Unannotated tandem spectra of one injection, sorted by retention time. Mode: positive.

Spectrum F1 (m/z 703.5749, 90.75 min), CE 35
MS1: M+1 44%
483.4675 (2);
543.4665 (19);
563.5700 (4);
626.6509 (12);
627.5703 (3);
659.0123 (3);
685.4977 (100);
686.4481 (28);
687.1550 (2)

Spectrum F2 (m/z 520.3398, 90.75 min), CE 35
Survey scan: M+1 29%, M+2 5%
184.0674 (23);
185.1290 (3);
502.4268 (96);
503.5112 (100)

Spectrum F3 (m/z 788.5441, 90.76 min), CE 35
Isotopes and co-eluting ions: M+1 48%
603.7460 (30);
604.6498 (100)

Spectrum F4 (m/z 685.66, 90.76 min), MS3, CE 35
264.5007 (33);
429.5244 (6);
502.7037 (12);
522.2333 (6);
613.1072 (10);
626.6131 (100)

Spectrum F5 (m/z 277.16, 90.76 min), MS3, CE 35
94.8324 (5);
107.0375 (5);
109.0089 (6);
119.0401 (5);
120.9273 (13);
123.0518 (6);
132.9966 (5);
135.0714 (23);
138.9966 (5);
143.1508 (5);
145.0148 (5);
147.0170 (8);
149.0256 (30);
161.0359 (20);
163.1394 (19);
165.1181 (29);
171.0864 (8);
173.1815 (10);
175.1286 (15);
177.1025 (14);
179.1202 (33);
181.0834 (6);
185.1490 (10);
189.0807 (11);
193.1745 (8);
195.1003 (10);
199.1662 (6);
203.1130 (5);
207.1586 (35);
217.1857 (14);
221.2194 (26);
231.2431 (19);
235.1990 (14);
241.2245 (51);
249.2402 (5);
259.2391 (100)

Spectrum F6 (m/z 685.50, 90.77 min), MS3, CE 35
500.3345 (11);
502.6642 (100);
516.6676 (24);
626.4084 (75);
677.4693 (6)

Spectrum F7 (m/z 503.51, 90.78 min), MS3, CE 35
155.0833 (2);
163.1462 (4);
181.0384 (2);
190.1800 (6);
290.4508 (3);
308.3912 (3);
443.6695 (29);
444.2872 (100);
445.1848 (3)

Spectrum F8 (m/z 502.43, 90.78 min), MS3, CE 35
163.0064 (3);
307.4048 (2);
443.2758 (100);
444.3536 (28)

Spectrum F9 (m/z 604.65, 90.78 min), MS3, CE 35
175.2570 (10);
193.2000 (45);
205.3047 (10);
245.5861 (9);
250.1457 (33);
263.2476 (34);
264.2220 (10);
265.2636 (100);
266.4354 (37);
284.4046 (18);
323.4174 (9);
340.3503 (10);
414.3204 (9);
530.6766 (78)

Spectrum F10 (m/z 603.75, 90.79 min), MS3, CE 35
207.4024 (64);
247.3167 (42);
249.2579 (36);
263.3697 (100);
265.5929 (46);
301.3409 (18);
318.9425 (41);
389.6402 (21);
488.6820 (21);
529.7126 (43)

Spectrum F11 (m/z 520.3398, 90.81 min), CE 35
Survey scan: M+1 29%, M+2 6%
183.9794 (20);
502.4056 (100);
503.4149 (42)

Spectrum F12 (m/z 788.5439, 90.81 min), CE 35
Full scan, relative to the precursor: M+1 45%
603.5522 (43);
604.6418 (100)

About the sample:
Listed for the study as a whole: food metagenome, blank sample
MS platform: LTQ-FT (Thermo Fisher Scientific)
Sample: organism: food metagenome; food: Bread
Project: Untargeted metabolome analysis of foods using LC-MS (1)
